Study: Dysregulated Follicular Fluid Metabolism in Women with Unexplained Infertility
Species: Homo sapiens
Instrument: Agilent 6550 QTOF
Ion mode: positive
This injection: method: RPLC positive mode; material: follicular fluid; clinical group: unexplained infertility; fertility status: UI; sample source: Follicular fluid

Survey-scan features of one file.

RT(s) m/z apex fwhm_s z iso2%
1206 189.971 3.8e2 17 - -
1207 125.096 6.8e2 22 - -
1207 229.085 6.3e2 69 - -
1207 127.048 5.7e2 12 - -
1207 176.103 4.8e2 11 - -
1207 225.109 4.1e2 23 - -
1207 238.057 3.9e2 18 - -
1208 120.086 7.6e2 15 - -
1208 118.065 3.7e2 26 - -
1209 123.043 6.1e2 9 - -
1209 102.055 3.5e2 11 - -
1209 184.028 2.8e2 6 - -
1210 252.107 4.5e2 16 - -
1210 218.021 3.8e2 13 - -
1210 482.633 2.8e2 9 - -
1211 108.067 1.1e3 7 - -
1211 133.927 3.8e2 17 - -
1211 392.284 3.2e2 19 - -
1211 209.115 3.2e2 7 - -
1211 229.011 3.1e2 13 - -
1212 162.064 5.4e2 6 - -
1212 103.054 4.2e2 10 - -
1212 243.924 3.6e2 16 - -
1213 211.091 3.7e2 7 - -
1213 175.073 3.3e2 10 - -
1214 162.053 1.0e3 28 - -
1214 144.065 4.9e2 17 - -
1214 155.069 4.7e2 21 - -
1216 147.053 1.2e3 17 - -
1216 145.039 6.4e2 21 - -
1216 140.034 4.2e2 47 - -
1216 141.958 4.0e2 25 - -
1217 110.070 1.3e3 15 - -
1217 125.059 1.0e3 19 - -
1217 163.073 6.4e2 14 - -
1217 241.046 5.5e2 22 - -
1217 133.065 4.4e2 18 - -
1217 129.066 4.1e2 12 - -
1217 240.084 4.0e2 20 - -
1217 146.994 3.7e2 11 - -
